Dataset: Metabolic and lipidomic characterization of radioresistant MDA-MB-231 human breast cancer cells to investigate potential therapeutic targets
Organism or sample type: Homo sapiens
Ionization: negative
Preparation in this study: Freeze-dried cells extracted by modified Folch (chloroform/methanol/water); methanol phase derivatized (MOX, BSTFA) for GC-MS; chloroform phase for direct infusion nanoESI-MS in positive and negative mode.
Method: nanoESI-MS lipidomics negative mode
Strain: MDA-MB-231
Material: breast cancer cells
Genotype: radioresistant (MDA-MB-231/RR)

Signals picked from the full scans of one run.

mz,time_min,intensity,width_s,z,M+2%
599.7,1.29,4.2e3,3,-,-
634.9,1.29,3.1e3,2,-,-
1038.3,1.29,3.0e3,3,1,-
844.5,1.29,2.9e3,4,-,-
863.6,1.29,5.2e3,7,1,-
630.1,1.29,3.9e3,9,-,-
510.8,1.29,3.3e3,2,-,-
638.1,1.29,3.0e3,3,-,-
568.4,1.29,6.6e3,3,-,-
583.1,1.29,6.6e3,14,-,-
593.5,1.29,6.2e3,4,-,-
666.1,1.29,6.1e3,4,-,-
758.1,1.29,5.0e3,10,-,-
580.4,1.29,4.7e3,10,-,-
805.6,1.29,4.3e3,12,-,-
1064.4,1.29,3.7e3,10,-,-
804.5,1.29,3.0e3,5,-,-
1041.3,1.30,3.5e3,6,-,-
811.2,1.30,3.4e3,5,-,-
775.5,1.30,3.3e3,10,-,-
861.7,1.30,3.2e3,4,1,-
656.2,1.30,2.9e3,5,-,-
749.6,1.30,3.8e3,4,-,-
641.1,1.30,3.1e3,12,-,-
536.1,1.30,6.6e3,7,-,-
718.6,1.30,6.4e3,3,1,-
832.1,1.30,4.3e3,9,-,-
1097.9,1.30,2.9e3,4,1,-
641.4,1.30,3.1e3,4,-,-
551.0,1.30,4.1e3,10,-,-
618.1,1.30,4.1e3,10,-,-
534.1,1.30,3.9e3,6,-,-
1041.6,1.30,3.3e3,4,-,-
1039.3,1.30,3.3e3,3,-,-
1060.2,1.30,3.2e3,6,-,-
1084.6,1.30,3.0e3,6,-,-
1068.3,1.31,4.4e3,9,-,-
744.7,1.31,3.4e3,4,-,-
844.4,1.31,3.4e3,7,-,-
774.6,1.31,3.3e3,5,-,-
888.6,1.31,3.3e3,4,-,-
1065.8,1.31,2.9e3,1,-,-
596.3,1.31,7.1e3,2,-,-
580.4,1.31,4.1e3,5,-,-
883.6,1.31,3.4e3,6,-,-
761.8,1.31,3.1e3,1,-,-
583.5,1.31,5.0e3,1,-,-
1065.6,1.31,4.4e3,9,-,-
886.4,1.31,4.3e3,1,-,-
1088.7,1.31,3.6e3,6,-,-
783.2,1.31,3.2e3,4,-,-
789.6,1.31,6.6e3,3,-,-
595.7,1.31,5.6e3,4,-,-
550.1,1.31,5.1e3,13,-,-
750.6,1.31,4.5e3,3,-,-
668.2,1.31,3.1e3,6,-,-
1087.7,1.31,3.1e3,5,-,-
1058.5,1.31,3.1e3,4,-,-
887.6,1.31,6.7e3,4,-,-
582.5,1.31,6.4e3,9,-,-
766.5,1.31,4.8e3,4,1,-
567.7,1.31,4.8e3,5,-,-
567.4,1.31,4.4e3,1,-,-
835.9,1.31,3.9e3,1,1,-
1068.1,1.31,3.8e3,2,-,-
540.0,1.31,3.7e3,8,-,-
745.7,1.31,3.4e3,9,-,-
611.4,1.32,6.4e3,6,-,-
818.6,1.32,6.1e3,3,-,-
606.8,1.32,5.4e3,5,-,-
595.0,1.32,4.8e3,2,-,-
1065.7,1.32,4.5e3,4,-,-
1064.5,1.32,4.0e3,2,-,-
623.9,1.32,3.5e3,8,-,-
1042.2,1.32,3.4e3,6,-,-
1084.3,1.32,3.3e3,4,-,-
592.2,1.32,5.9e3,4,-,-
722.5,1.32,4.2e3,5,-,-
1072.4,1.32,3.8e3,2,-,-
764.5,1.32,3.7e3,6,-,-
835.8,1.32,3.7e3,2,-,-
748.8,1.32,3.7e3,2,-,-
1012.5,1.32,3.2e3,8,-,-
579.7,1.32,3.1e3,1,-,-
1086.0,1.32,3.0e3,3,-,-
636.2,1.32,3.0e3,1,1,-
716.5,1.32,3.0e3,4,-,-
748.6,1.32,5.7e3,7,-,-
582.1,1.32,5.2e3,8,-,-
539.1,1.32,5.0e3,6,-,-
806.0,1.32,4.7e3,15,-,-
597.8,1.32,4.4e3,4,-,-
834.4,1.32,4.4e3,13,-,-
632.7,1.32,4.1e3,2,-,-
550.4,1.32,4.1e3,4,-,-
1037.7,1.32,3.2e3,2,-,-
784.0,1.32,5.7e3,9,-,-
612.5,1.32,5.7e3,5,-,-
759.2,1.32,5.6e3,6,-,-
613.1,1.32,5.0e3,6,-,-
1068.7,1.32,4.8e3,6,-,-
632.2,1.32,4.7e3,4,-,-
791.5,1.32,3.7e3,3,-,-
721.6,1.32,3.4e3,6,-,-
599.2,1.32,3.2e3,2,-,-
635.2,1.32,3.0e3,6,-,-
1056.3,1.32,2.9e3,3,-,-
596.2,1.33,7.1e3,3,-,-
567.9,1.33,5.4e3,2,-,-
762.3,1.33,4.3e3,15,-,-
599.6,1.33,3.6e3,7,-,-
625.5,1.33,3.4e3,2,-,-
883.6,1.33,3.2e3,4,1,-
634.2,1.33,3.1e3,18,-,-
1059.6,1.33,3.1e3,3,-,-
758.0,1.33,5.2e3,5,-,-
835.5,1.33,5.0e3,12,1,-
633.0,1.33,4.5e3,12,-,-
776.5,1.33,4.3e3,3,-,-
1066.3,1.33,3.9e3,2,-,-
591.0,1.33,3.6e3,18,-,-
1062.1,1.33,3.5e3,11,-,-
820.4,1.33,3.3e3,5,-,-
1061.0,1.33,3.2e3,3,-,-
811.7,1.33,3.0e3,6,-,-
749.6,1.33,3.0e3,3,-,-
746.5,1.33,3.0e3,4,-,-
784.9,1.33,6.4e3,10,-,-
808.5,1.33,6.2e3,2,1,-
611.7,1.33,5.8e3,5,-,-
607.7,1.33,5.0e3,3,-,-
639.9,1.33,4.2e3,10,-,-
631.0,1.33,4.1e3,7,-,-
775.7,1.33,3.5e3,3,-,-
1014.7,1.33,3.1e3,2,-,-
1014.5,1.33,3.0e3,6,-,-
1054.9,1.33,3.0e3,2,-,-
608.1,1.33,7.0e3,6,-,-
831.7,1.33,4.3e3,7,-,-
775.6,1.33,3.4e3,10,-,-
1086.5,1.33,3.1e3,10,-,-
886.6,1.33,5.7e3,5,-,-
629.8,1.33,4.0e3,5,-,-
792.5,1.33,3.8e3,12,-,-
832.2,1.33,3.6e3,11,-,-
1012.5,1.33,3.3e3,4,-,-
1068.0,1.34,4.5e3,8,-,-
580.9,1.34,4.3e3,10,-,-
576.4,1.34,4.2e3,8,-,-
600.0,1.34,4.2e3,18,-,-
1064.9,1.34,4.1e3,9,-,-
831.2,1.34,4.0e3,5,-,-
557.8,1.34,3.1e3,4,-,-
509.0,1.34,4.1e3,8,-,-
551.0,1.34,3.5e3,6,-,-
1069.5,1.34,3.4e3,6,-,-
535.6,1.34,6.8e3,9,-,-
863.6,1.34,5.8e3,5,1,-
568.3,1.34,5.7e3,2,-,-
759.0,1.34,5.3e3,2,-,-
1063.5,1.34,4.9e3,4,-,-
844.5,1.34,3.4e3,5,1,-
510.2,1.34,3.2e3,4,-,-
1085.2,1.34,3.0e3,3,-,-
608.4,1.34,5.0e3,1,-,-
838.4,1.34,3.5e3,3,1,-
556.4,1.34,3.3e3,4,-,-
1013.4,1.34,3.3e3,3,-,-
1071.9,1.34,3.0e3,7,-,-
614.1,1.34,5.9e3,12,-,-
819.4,1.34,5.1e3,4,-,-
581.7,1.34,3.9e3,9,-,-
835.1,1.34,3.7e3,7,-,-
1060.5,1.34,3.4e3,9,-,-
599.2,1.34,3.1e3,4,-,-
1077.7,1.34,3.1e3,7,-,-
511.4,1.34,3.0e3,3,-,-
1041.2,1.34,3.0e3,4,-,-
1111.5,1.34,2.9e3,1,1,-
831.8,1.35,4.2e3,14,-,-
834.7,1.35,3.6e3,6,-,-
624.1,1.35,3.1e3,4,-,-
792.4,1.35,3.1e3,10,-,-
889.5,1.35,2.9e3,12,-,-
538.9,1.35,5.8e3,3,-,-
615.4,1.35,5.5e3,6,-,-
612.9,1.35,5.0e3,4,-,-
511.2,1.35,4.1e3,5,-,-
560.5,1.35,3.6e3,1,-,-
559.2,1.35,6.1e3,4,-,-
1066.6,1.35,5.4e3,5,-,-
809.9,1.35,4.4e3,13,-,-
556.7,1.35,4.2e3,3,1,-
626.5,1.35,3.5e3,4,-,-
1039.4,1.35,3.0e3,5,-,-
1085.7,1.35,3.0e3,1,-,-
666.2,1.35,6.3e3,1,-,-
607.5,1.35,5.4e3,5,-,-
579.1,1.35,4.4e3,11,-,-
762.3,1.35,4.2e3,11,-,-
